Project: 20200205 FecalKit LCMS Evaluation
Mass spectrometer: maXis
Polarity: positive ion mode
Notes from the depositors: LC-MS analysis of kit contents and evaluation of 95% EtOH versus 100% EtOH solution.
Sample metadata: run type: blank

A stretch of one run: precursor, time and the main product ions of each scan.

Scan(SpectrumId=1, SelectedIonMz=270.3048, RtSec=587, peaks={270.302: 100, 254.239: 3, 228.246: 4, 213.964: 3, 213.093: 3, 211.014: 3, 194.098: 3, 192.006: 4, 190.881: 3, 186.198: 13, 183.041: 3, 182.987: 4, 169.104: 4, 139.052: 5, 123.052: 4, 123.014: 4, 119.977: 3, 117.041: 3, 90.951: 3, 84.014: 4, 82.916: 4, 80.916: 5})

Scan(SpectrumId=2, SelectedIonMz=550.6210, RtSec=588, peaks={550.628: 100, 547.319: 2, 475.301: 1, 468.104: 1, 429.977: 1, 385.262: 1, 383.175: 1, 377.259: 1, 369.209: 1, 347.135: 2, 325.151: 2, 299.337: 2, 298.333: 14, 265.094: 2, 237.212: 1, 226.936: 2, 226.036: 1, 223.084: 1, 209.056: 1, 205.032: 1, 191.004: 1, 184.870: 1})

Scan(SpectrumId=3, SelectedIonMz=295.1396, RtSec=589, peaks={295.141: 100, 293.128: 12, 281.199: 14, 237.098: 14, 236.081: 7, 235.115: 14, 228.941: 11, 227.018: 9, 226.936: 50, 208.086: 8, 195.077: 7, 181.064: 10, 165.077: 9, 163.088: 7, 160.951: 7, 158.944: 27, 138.043: 10, 125.035: 8, 123.013: 8, 92.952: 7, 90.946: 41, 87.950: 7})

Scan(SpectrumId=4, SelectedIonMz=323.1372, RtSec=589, peaks={323.139: 100, 321.228: 10, 321.190: 27, 321.154: 18, 288.869: 7, 279.131: 8, 279.108: 7, 277.117: 7, 266.096: 7, 265.095: 15, 263.109: 14, 251.109: 7, 249.062: 7, 237.098: 12, 235.125: 10, 219.084: 9, 209.061: 11, 193.066: 9, 191.049: 11, 164.084: 8, 137.034: 11, 110.986: 7})

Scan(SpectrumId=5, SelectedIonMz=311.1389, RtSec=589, peaks={311.137: 100, 309.195: 15, 309.161: 19, 309.125: 19, 309.106: 13, 294.272: 10, 275.070: 12, 268.291: 11, 237.102: 20, 226.936: 9, 193.067: 36, 181.067: 17, 158.942: 12, 151.018: 10, 149.109: 10, 142.916: 15, 137.034: 18, 123.017: 15, 97.073: 19, 90.947: 9, 86.035: 12, 80.918: 13})

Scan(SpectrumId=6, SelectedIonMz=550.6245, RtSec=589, peaks={550.627: 100, 548.623: 1, 547.321: 1, 465.288: 1, 449.253: 1, 423.191: 1, 317.121: 1, 307.138: 1, 299.338: 3, 298.332: 9, 278.138: 1, 263.111: 1, 246.072: 1, 237.126: 1, 237.092: 1, 210.078: 1, 196.013: 1, 170.068: 1, 163.045: 1, 162.081: 1, 149.041: 1, 123.017: 2})

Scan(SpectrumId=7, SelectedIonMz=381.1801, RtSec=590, peaks={381.181: 100, 379.236: 26, 379.186: 36, 379.166: 33, 356.333: 12, 353.955: 16, 349.156: 15, 321.152: 15, 294.859: 12, 279.146: 15, 278.095: 12, 251.075: 17, 249.103: 11, 235.112: 14, 221.059: 13, 209.061: 24, 204.098: 14, 193.076: 22, 177.065: 11, 176.003: 12, 123.017: 23, 110.976: 11})

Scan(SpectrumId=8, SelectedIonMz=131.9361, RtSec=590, peaks={131.937: 100, 130.134: 5, 123.936: 7, 122.005: 10, 121.940: 93, 103.929: 12, 90.872: 4, 86.065: 12})

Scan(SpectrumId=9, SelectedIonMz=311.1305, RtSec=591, peaks={309.188: 20, 309.155: 100, 309.119: 72, 293.271: 10, 253.125: 13, 253.098: 10, 245.031: 10, 243.930: 10, 197.059: 11, 183.046: 24, 181.065: 22, 179.045: 14, 175.011: 9, 170.035: 18, 158.941: 9, 157.067: 10, 137.027: 14, 132.963: 9, 128.087: 13, 124.994: 12, 121.040: 9, 80.915: 10})

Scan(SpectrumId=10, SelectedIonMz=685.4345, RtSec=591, peaks={685.440: 100, 683.396: 10, 566.245: 8, 393.255: 7, 391.088: 8, 367.151: 12, 326.079: 7, 317.131: 7, 307.042: 7, 300.144: 9, 297.139: 7, 295.141: 10, 291.080: 7, 249.030: 6, 216.905: 10, 198.063: 8, 195.079: 9, 164.900: 11, 142.886: 7, 140.881: 8, 132.964: 7, 123.016: 10})

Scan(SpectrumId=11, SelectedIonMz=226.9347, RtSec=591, peaks={225.150: 3, 225.061: 3, 193.142: 2, 184.968: 3, 184.190: 3, 179.959: 2, 164.947: 2, 158.943: 48, 148.069: 3, 143.936: 6, 135.063: 2, 132.964: 2, 129.947: 2, 127.953: 2, 126.944: 3, 125.065: 3, 107.939: 4, 97.037: 2, 95.056: 3, 90.947: 100, 86.066: 3, 80.914: 3})

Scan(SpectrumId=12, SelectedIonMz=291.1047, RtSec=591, peaks={289.160: 39, 289.123: 29, 273.174: 39, 263.075: 36, 255.055: 32, 245.025: 23, 234.090: 32, 233.102: 53, 233.073: 27, 233.028: 49, 232.141: 41, 228.997: 46, 225.104: 29, 222.947: 43, 220.123: 36, 189.032: 77, 176.863: 35, 173.991: 47, 147.021: 56, 123.018: 35, 82.917: 73, 80.917: 100})

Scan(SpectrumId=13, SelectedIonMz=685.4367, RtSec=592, peaks={685.439: 100, 683.444: 12, 683.355: 25, 683.256: 17, 682.522: 12, 641.229: 9, 555.836: 10, 485.268: 10, 439.198: 9, 381.146: 9, 361.837: 9, 348.328: 9, 337.147: 12, 321.141: 14, 283.107: 11, 280.136: 11, 235.077: 9, 211.077: 10, 207.076: 9, 136.022: 10, 124.063: 14, 123.013: 13})

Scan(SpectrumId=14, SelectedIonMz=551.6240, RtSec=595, peaks={551.631: 100, 549.367: 3, 549.296: 3, 497.282: 2, 481.251: 2, 415.085: 2, 405.188: 2, 402.221: 3, 337.888: 2, 299.340: 3, 298.336: 18, 291.144: 2, 271.234: 3, 208.090: 2, 197.068: 3, 195.122: 2, 186.874: 2, 153.105: 2, 139.048: 2, 129.958: 2, 107.940: 3, 92.910: 2})

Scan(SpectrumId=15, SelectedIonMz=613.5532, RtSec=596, peaks={613.548: 100, 611.542: 19, 611.311: 34, 610.299: 17, 487.204: 17, 431.133: 12, 379.155: 20, 365.183: 12, 341.160: 14, 338.199: 12, 327.180: 14, 315.123: 12, 302.957: 12, 294.131: 12, 288.141: 12, 255.101: 16, 253.123: 15, 216.909: 19, 168.940: 11, 137.033: 20, 123.016: 32, 80.917: 21})

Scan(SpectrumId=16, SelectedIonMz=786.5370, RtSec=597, peaks={783.647: 9, 783.414: 10, 665.454: 12, 663.456: 25, 579.037: 9, 561.296: 8, 495.260: 8, 422.033: 8, 406.229: 8, 397.065: 8, 387.190: 12, 382.154: 8, 324.209: 9, 308.875: 8, 267.102: 8, 223.022: 8, 200.933: 12, 197.959: 8, 124.063: 100, 122.071: 31, 103.958: 9, 94.038: 10})

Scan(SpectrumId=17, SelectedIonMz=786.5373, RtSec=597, peaks={786.539: 9, 784.491: 7, 782.680: 7, 773.380: 8, 665.585: 6, 664.453: 13, 663.459: 9, 543.334: 7, 495.259: 11, 489.086: 7, 449.370: 7, 426.195: 7, 371.152: 7, 335.174: 7, 235.160: 6, 195.086: 12, 184.872: 9, 168.964: 7, 153.041: 7, 124.062: 100, 122.073: 40, 90.952: 7})

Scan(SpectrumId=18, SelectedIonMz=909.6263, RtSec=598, peaks={907.591: 18, 754.110: 11, 686.442: 14, 685.448: 17, 648.027: 11, 485.252: 11, 407.126: 10, 375.171: 12, 348.169: 13, 323.135: 16, 251.108: 17, 248.160: 23, 247.152: 100, 243.108: 10, 228.984: 10, 211.071: 14, 192.991: 12, 184.865: 15, 125.059: 18, 124.062: 83, 97.034: 10, 90.946: 12})

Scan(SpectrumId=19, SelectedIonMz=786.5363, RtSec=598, peaks={781.913: 6, 665.452: 11, 664.470: 8, 663.451: 12, 608.402: 8, 551.328: 10, 495.254: 19, 475.331: 5, 475.206: 6, 461.292: 5, 439.201: 8, 386.145: 7, 369.189: 5, 299.066: 5, 293.846: 6, 253.131: 6, 213.073: 5, 209.058: 5, 159.100: 6, 124.062: 100, 122.070: 35, 80.915: 9})

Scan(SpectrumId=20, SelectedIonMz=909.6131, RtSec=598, peaks={907.557: 7, 906.397: 11, 821.667: 7, 786.271: 7, 759.572: 7, 755.022: 7, 748.451: 7, 687.596: 7, 685.432: 14, 527.451: 7, 526.320: 7, 479.232: 7, 323.040: 6, 250.096: 10, 248.161: 13, 247.151: 100, 216.907: 13, 216.080: 6, 196.968: 7, 132.963: 7, 124.063: 62, 90.948: 11})

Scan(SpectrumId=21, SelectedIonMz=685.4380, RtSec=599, peaks={685.438: 100})

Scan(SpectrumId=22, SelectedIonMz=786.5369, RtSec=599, peaks={664.473: 9, 663.459: 32, 642.598: 4, 608.387: 7, 607.393: 14, 552.333: 3, 551.338: 8, 496.271: 3, 495.270: 12, 447.997: 4, 439.197: 5, 425.202: 4, 391.211: 3, 305.144: 4, 249.028: 3, 226.931: 4, 221.100: 3, 125.066: 12, 124.062: 100, 123.075: 8, 122.071: 53, 80.917: 5})

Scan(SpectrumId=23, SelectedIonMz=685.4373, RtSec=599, peaks={685.438: 100})

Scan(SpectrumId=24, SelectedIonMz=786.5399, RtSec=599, peaks={786.544: 5, 763.109: 3, 664.464: 14, 663.456: 29, 608.401: 4, 607.393: 11, 552.323: 4, 551.329: 7, 496.269: 6, 495.269: 10, 495.214: 3, 444.168: 3, 440.210: 4, 439.200: 6, 343.215: 3, 327.068: 6, 202.034: 3, 125.066: 8, 124.062: 100, 123.073: 4, 122.072: 59, 82.915: 3})

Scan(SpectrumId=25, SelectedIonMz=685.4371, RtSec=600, peaks={685.437: 100})

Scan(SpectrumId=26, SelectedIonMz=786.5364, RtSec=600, peaks={786.539: 6, 783.719: 3, 665.461: 5, 664.456: 13, 663.453: 43, 657.066: 3, 608.394: 5, 607.396: 9, 552.330: 3, 551.327: 18, 496.274: 4, 495.260: 12, 439.194: 6, 427.239: 2, 383.131: 7, 373.055: 3, 327.084: 4, 261.063: 3, 125.064: 11, 124.062: 100, 123.074: 16, 122.071: 72})

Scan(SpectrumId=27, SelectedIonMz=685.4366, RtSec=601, peaks={685.437: 100, 685.330: 1})

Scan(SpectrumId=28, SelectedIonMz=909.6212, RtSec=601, peaks={906.991: 5, 906.663: 5, 874.148: 7, 686.441: 6, 685.440: 33, 539.254: 5, 476.257: 6, 406.209: 5, 337.057: 5, 252.109: 6, 248.155: 22, 247.152: 100, 245.084: 8, 244.145: 5, 226.935: 5, 219.119: 5, 206.116: 5, 189.092: 5, 165.100: 5, 148.064: 6, 125.064: 24, 124.063: 63})

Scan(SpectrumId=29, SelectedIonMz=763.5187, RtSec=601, peaks={761.562: 9, 723.003: 7, 636.972: 7, 491.195: 7, 469.249: 7, 449.217: 7, 448.951: 8, 420.306: 9, 419.197: 9, 404.244: 8, 319.095: 9, 296.160: 10, 290.234: 8, 278.132: 8, 269.881: 9, 263.043: 12, 226.931: 7, 207.044: 8, 197.056: 7, 165.025: 7, 141.023: 7, 101.043: 100})

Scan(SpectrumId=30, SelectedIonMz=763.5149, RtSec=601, peaks={761.558: 14, 761.385: 12, 761.332: 9, 718.989: 10, 598.197: 11, 502.298: 10, 459.140: 10, 399.166: 10, 363.170: 9, 291.138: 9, 287.116: 12, 272.962: 11, 267.103: 9, 263.076: 12, 219.080: 9, 216.906: 20, 180.964: 9, 140.045: 11, 137.035: 11, 102.046: 21, 101.042: 100, 100.082: 15})

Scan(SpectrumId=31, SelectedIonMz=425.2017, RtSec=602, peaks={423.212: 82, 393.181: 24, 386.972: 28, 365.154: 27, 293.164: 23, 288.137: 34, 277.119: 23, 275.121: 26, 255.100: 23, 240.099: 33, 239.068: 44, 237.100: 35, 223.075: 26, 222.964: 22, 187.011: 25, 181.067: 41, 165.030: 24, 151.052: 22, 150.034: 23, 124.997: 31, 123.017: 100, 90.947: 38})

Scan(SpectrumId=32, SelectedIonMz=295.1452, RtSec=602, peaks={293.201: 18, 293.125: 82, 260.115: 16, 255.277: 18, 254.272: 25, 249.090: 16, 238.988: 16, 238.093: 16, 237.096: 100, 235.118: 36, 228.942: 17, 226.939: 35, 221.097: 16, 195.080: 31, 180.067: 16, 177.066: 21, 158.941: 93, 152.902: 16, 123.055: 24, 123.015: 38, 122.032: 15, 90.947: 97})

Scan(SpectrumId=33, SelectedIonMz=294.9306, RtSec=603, peaks={293.200: 18, 293.126: 95, 237.093: 38, 235.114: 29, 233.100: 13, 226.939: 88, 222.096: 11, 205.099: 11, 195.082: 15, 191.127: 11, 181.064: 14, 179.058: 22, 177.069: 39, 158.944: 100, 142.918: 10, 137.077: 11, 123.019: 40, 121.071: 9, 121.031: 9, 97.073: 24, 90.947: 80, 90.924: 9})

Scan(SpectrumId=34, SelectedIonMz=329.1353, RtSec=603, peaks={327.168: 100, 327.127: 47, 300.077: 20, 297.988: 21, 288.960: 22, 284.890: 25, 255.107: 60, 255.056: 21, 237.887: 25, 197.066: 37, 183.045: 72, 182.069: 19, 181.061: 29, 175.004: 20, 162.981: 24, 162.950: 19, 161.000: 19, 151.049: 26, 138.042: 19, 129.085: 19, 123.017: 29, 90.947: 52})

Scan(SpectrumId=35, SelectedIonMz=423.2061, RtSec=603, peaks={421.213: 100, 421.175: 26, 369.163: 13, 365.243: 13, 363.164: 17, 353.153: 14, 337.157: 12, 295.137: 14, 295.059: 13, 251.077: 16, 237.130: 23, 237.089: 24, 226.937: 19, 218.900: 23, 216.902: 31, 209.063: 17, 164.058: 15, 160.993: 15, 137.033: 26, 124.058: 18, 123.018: 42, 80.916: 24})

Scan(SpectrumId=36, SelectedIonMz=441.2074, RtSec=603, peaks={441.207: 100, 439.228: 77, 438.487: 19, 371.151: 38, 359.162: 16, 336.179: 20, 311.138: 26, 309.116: 28, 303.158: 14, 283.109: 19, 221.097: 20, 210.861: 16, 209.063: 17, 197.062: 35, 181.065: 24, 140.047: 15, 137.034: 21, 132.962: 18, 123.016: 50, 121.038: 17, 107.940: 21, 90.947: 25})

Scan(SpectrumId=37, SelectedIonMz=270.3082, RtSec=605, peaks={270.304: 100, 253.183: 4, 251.150: 4, 227.242: 4, 210.976: 3, 197.057: 6, 187.219: 4, 186.198: 7, 184.969: 7, 183.042: 5, 181.062: 6, 174.985: 4, 156.973: 4, 156.057: 4, 155.047: 4, 137.035: 5, 134.977: 7, 132.961: 7, 124.996: 5, 124.059: 4, 122.067: 4, 80.919: 5})

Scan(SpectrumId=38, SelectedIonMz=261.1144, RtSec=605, peaks={261.117: 100, 245.138: 6, 202.087: 4, 201.035: 4, 193.112: 4, 189.079: 5, 188.065: 4, 177.067: 4, 175.022: 5, 163.055: 4, 151.072: 4, 151.020: 5, 146.977: 3, 138.080: 4, 132.961: 4, 93.042: 4, 90.948: 4})

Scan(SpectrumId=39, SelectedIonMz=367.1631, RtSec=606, peaks={367.164: 100, 365.186: 12, 365.144: 18, 331.146: 11, 329.168: 7, 321.166: 9, 321.108: 8, 305.124: 7, 279.133: 10, 247.114: 7, 245.146: 9, 237.096: 7, 221.099: 8, 191.085: 7, 181.066: 23, 177.068: 10, 163.057: 10, 153.032: 11, 137.035: 9, 123.019: 12, 108.029: 7, 96.878: 8})

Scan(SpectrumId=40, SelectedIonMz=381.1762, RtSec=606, peaks={381.180: 100, 379.247: 33, 379.198: 34, 379.173: 33, 349.156: 11, 337.108: 10, 323.142: 16, 315.176: 11, 315.000: 10, 263.127: 10, 237.102: 9, 235.114: 9, 223.078: 13, 209.059: 13, 197.059: 14, 193.061: 9, 177.068: 13, 148.064: 9, 140.048: 11, 137.040: 9, 123.015: 18, 121.034: 12})

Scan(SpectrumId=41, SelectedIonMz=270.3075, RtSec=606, peaks={254.120: 45, 251.184: 45, 235.075: 43, 230.121: 78, 226.240: 33, 205.030: 58, 200.932: 51, 197.054: 45, 195.083: 42, 188.068: 55, 187.203: 58, 186.199: 39, 186.080: 62, 184.958: 55, 181.065: 100, 156.928: 52, 148.070: 58, 144.988: 38, 138.043: 48, 81.000: 42})

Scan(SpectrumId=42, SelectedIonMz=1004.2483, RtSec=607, peaks={1004.246: 100, 1002.584: 12, 1001.732: 9, 1000.295: 9, 833.911: 9, 714.331: 10, 683.960: 9, 545.154: 10, 448.102: 10, 380.176: 17, 372.091: 11, 360.101: 11, 356.059: 12, 355.062: 10, 341.180: 11, 341.145: 12, 299.942: 11, 283.031: 9, 249.158: 9, 221.014: 9, 208.019: 16, 191.009: 11})

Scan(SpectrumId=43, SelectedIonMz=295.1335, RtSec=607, peaks={293.206: 11, 293.120: 21, 274.976: 11, 237.094: 22, 236.231: 14, 235.117: 35, 235.076: 10, 226.938: 56, 221.107: 12, 205.028: 13, 195.084: 25, 179.161: 10, 177.071: 30, 159.974: 10, 158.943: 53, 153.068: 13, 140.054: 15, 124.022: 17, 123.016: 36, 90.947: 100, 82.912: 12, 81.038: 15})

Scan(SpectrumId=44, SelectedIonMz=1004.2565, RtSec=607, peaks={1004.250: 100, 966.987: 15, 900.849: 18, 744.190: 14, 503.131: 15, 462.031: 18, 447.101: 23, 446.113: 15, 429.086: 21, 385.205: 17, 371.109: 15, 356.060: 13, 355.058: 30, 343.155: 15, 341.008: 17, 263.112: 15, 253.991: 15, 252.865: 17, 208.894: 20, 205.023: 16, 183.041: 16, 106.942: 15})

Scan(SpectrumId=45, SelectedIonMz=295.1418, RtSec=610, peaks={295.139: 100, 293.159: 11, 293.125: 18, 270.975: 7, 254.270: 16, 238.100: 7, 238.031: 7, 237.094: 32, 236.110: 6, 235.115: 6, 228.940: 6, 226.944: 18, 179.084: 6, 169.027: 6, 166.063: 8, 158.942: 33, 156.964: 6, 153.139: 7, 153.030: 6, 137.031: 8, 97.070: 7, 90.948: 65})

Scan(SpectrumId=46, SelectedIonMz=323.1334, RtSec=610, peaks={323.136: 100, 321.236: 18, 321.191: 33, 321.154: 52, 304.957: 10, 267.106: 18, 265.089: 13, 261.094: 16, 257.058: 9, 256.942: 16, 249.094: 10, 237.092: 10, 219.121: 10, 219.080: 9, 209.060: 9, 191.055: 9, 188.960: 11, 184.961: 11, 164.057: 9, 148.956: 9, 140.953: 9, 124.993: 10})

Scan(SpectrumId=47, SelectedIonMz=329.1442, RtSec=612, peaks={329.144: 100, 327.162: 14, 327.128: 17, 295.032: 6, 285.032: 6, 283.036: 7, 263.032: 6, 261.055: 14, 255.102: 9, 189.031: 9, 184.041: 7, 162.894: 7, 156.970: 6, 155.043: 8, 153.142: 8, 130.043: 6, 127.122: 7, 123.016: 15, 121.060: 7, 107.939: 6, 95.018: 7, 90.948: 35})

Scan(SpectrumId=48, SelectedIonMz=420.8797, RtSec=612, peaks={419.237: 32, 419.208: 34, 419.180: 30, 418.248: 39, 363.206: 100, 333.159: 30, 322.162: 33, 293.093: 32, 285.121: 34, 284.942: 34, 246.105: 35, 237.098: 37, 226.935: 90, 223.112: 32, 223.073: 31, 221.105: 45, 216.906: 62, 165.073: 35, 123.016: 58, 90.947: 43, 82.914: 43, 80.918: 75})

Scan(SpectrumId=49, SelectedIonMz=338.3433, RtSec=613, peaks={321.314: 53, 305.089: 52, 303.299: 51, 295.067: 45, 249.131: 44, 249.099: 100, 240.226: 82, 233.278: 44, 209.065: 75, 205.030: 42, 204.133: 56, 181.061: 69, 177.143: 48, 177.074: 51, 170.132: 66, 134.049: 44, 123.097: 100, 111.054: 68, 109.075: 55, 101.054: 60, 100.047: 77, 83.054: 91})

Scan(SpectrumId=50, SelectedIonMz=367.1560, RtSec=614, peaks={365.187: 100, 365.153: 21, 365.122: 21, 311.210: 28, 307.138: 29, 305.164: 21, 237.093: 28, 233.105: 17, 232.085: 17, 221.098: 37, 221.063: 19, 209.062: 23, 182.989: 18, 182.879: 35, 181.032: 27, 179.047: 19, 156.967: 21, 137.034: 27, 123.017: 19, 122.038: 17, 95.019: 20, 80.915: 22})

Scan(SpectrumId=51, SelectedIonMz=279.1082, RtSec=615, peaks={279.109: 100, 277.165: 10, 277.131: 7, 261.125: 7, 238.238: 7, 230.963: 6, 223.110: 8, 223.074: 5, 222.210: 8, 221.093: 7, 219.081: 5, 212.066: 8, 207.113: 5, 178.053: 7, 177.068: 7, 172.087: 10, 148.097: 7, 127.045: 5, 126.067: 7, 123.019: 10, 96.059: 7, 90.945: 9})

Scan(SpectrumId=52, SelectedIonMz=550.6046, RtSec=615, peaks={547.268: 10, 483.139: 8, 460.434: 10, 379.175: 11, 344.906: 10, 321.125: 9, 299.335: 16, 298.336: 100, 296.321: 24, 271.101: 8, 269.287: 8, 253.102: 9, 251.070: 10, 226.941: 10, 225.043: 10, 219.045: 11, 212.109: 8, 185.034: 9, 181.065: 10, 160.993: 9, 113.050: 9, 90.948: 8})

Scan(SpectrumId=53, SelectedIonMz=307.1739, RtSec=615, peaks={307.177: 100, 305.191: 16, 305.126: 44, 290.169: 15, 271.187: 15, 268.048: 28, 254.145: 18, 251.103: 15, 245.029: 19, 241.951: 15, 219.082: 19, 215.971: 18, 191.047: 17, 167.006: 15, 163.051: 35, 138.884: 23, 137.111: 18, 125.003: 21, 123.019: 16, 104.963: 18, 83.054: 15, 80.917: 32})

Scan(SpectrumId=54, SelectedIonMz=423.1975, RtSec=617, peaks={421.294: 24, 421.216: 100, 380.994: 26, 375.023: 22, 363.132: 26, 321.159: 38, 311.070: 23, 307.143: 52, 293.127: 25, 253.095: 20, 251.116: 29, 226.935: 30, 223.078: 23, 221.100: 26, 195.079: 22, 184.960: 26, 179.086: 29, 163.054: 43, 158.957: 24, 138.037: 22, 102.980: 23, 90.947: 35})

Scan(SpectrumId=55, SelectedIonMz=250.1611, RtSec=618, peaks={250.163: 100, 208.155: 9, 205.022: 10, 193.070: 13, 192.137: 9, 191.142: 12, 191.011: 41, 184.963: 9, 182.878: 7, 181.064: 8, 179.046: 9, 165.035: 12, 158.891: 5, 154.101: 8, 151.015: 12, 145.000: 8, 131.972: 11, 121.030: 11, 82.913: 25, 80.919: 46})

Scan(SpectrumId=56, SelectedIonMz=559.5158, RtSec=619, peaks={559.512: 100, 557.486: 11, 557.299: 11, 518.976: 21, 514.204: 10, 504.966: 11, 503.300: 13, 499.342: 11, 498.224: 10, 491.957: 12, 411.184: 15, 368.123: 10, 314.154: 12, 298.162: 12, 293.141: 15, 265.086: 11, 226.938: 17, 216.907: 16, 199.977: 16, 123.019: 25, 95.019: 13, 90.948: 20})

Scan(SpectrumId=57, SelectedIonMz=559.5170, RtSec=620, peaks={559.515: 100, 557.323: 9, 557.290: 17, 557.235: 8, 409.214: 10, 394.955: 8, 392.207: 8, 382.955: 9, 354.991: 8, 354.891: 10, 333.178: 8, 331.252: 8, 321.035: 9, 297.102: 8, 277.130: 9, 238.956: 8, 233.095: 10, 231.008: 9, 216.913: 14, 191.008: 12, 107.937: 8, 87.011: 11})

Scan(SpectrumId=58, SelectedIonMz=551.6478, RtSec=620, peaks={549.368: 7, 549.261: 12, 493.211: 9, 469.003: 8, 432.864: 8, 399.156: 8, 339.158: 7, 324.922: 9, 299.341: 23, 298.338: 100, 296.321: 7, 295.016: 7, 267.097: 10, 251.119: 7, 236.982: 8, 197.061: 7, 184.870: 10, 183.045: 7, 172.997: 9, 163.054: 7, 162.972: 8, 90.948: 17})

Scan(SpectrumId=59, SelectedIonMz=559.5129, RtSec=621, peaks={559.517: 100, 557.461: 9, 557.414: 6, 557.275: 19, 556.199: 4, 518.972: 4, 397.153: 4, 352.894: 5, 322.155: 4, 286.894: 4, 266.842: 3, 263.182: 3, 237.099: 8, 226.937: 12, 216.903: 6, 213.029: 4, 191.011: 6, 183.046: 6, 165.070: 3, 137.032: 5, 124.098: 7, 123.015: 4})

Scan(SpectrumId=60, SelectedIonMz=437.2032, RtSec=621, peaks={435.297: 54, 435.265: 63, 435.197: 94, 394.963: 44, 369.152: 59, 323.112: 43, 293.156: 56, 287.071: 45, 268.111: 43, 267.104: 62, 265.093: 75, 253.080: 42, 249.163: 41, 209.057: 73, 194.072: 40, 191.009: 59, 184.965: 52, 177.067: 69, 153.031: 43, 151.015: 41, 123.018: 100, 118.944: 52})

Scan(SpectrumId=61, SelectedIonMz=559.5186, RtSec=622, peaks={559.517: 100, 557.322: 5, 557.268: 6, 519.107: 3, 501.383: 5, 483.262: 4, 472.287: 3, 425.211: 4, 397.131: 4, 361.171: 5, 343.072: 4, 333.157: 3, 321.134: 5, 311.148: 3, 252.114: 4, 251.107: 4, 238.939: 3, 226.935: 13, 216.907: 6, 203.084: 5, 90.948: 8, 80.915: 5})

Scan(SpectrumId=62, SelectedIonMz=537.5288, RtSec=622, peaks={537.523: 73, 535.363: 29, 535.283: 26, 535.238: 29, 449.301: 23, 351.170: 26, 336.919: 24, 323.148: 30, 311.111: 23, 293.123: 30, 282.267: 72, 282.115: 25, 281.282: 29, 277.087: 26, 267.104: 25, 235.113: 57, 226.933: 100, 207.004: 30, 198.976: 39, 181.061: 22, 163.053: 23, 123.020: 39})

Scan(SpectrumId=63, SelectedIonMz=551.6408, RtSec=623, peaks={492.193: 10, 487.269: 9, 484.932: 10, 437.223: 11, 415.191: 15, 317.079: 9, 309.162: 11, 299.337: 24, 298.337: 100, 296.325: 20, 283.089: 11, 267.104: 13, 265.091: 15, 250.104: 10, 237.101: 14, 233.099: 12, 223.073: 15, 191.977: 10, 181.063: 14, 179.041: 10, 169.030: 14, 151.090: 9})
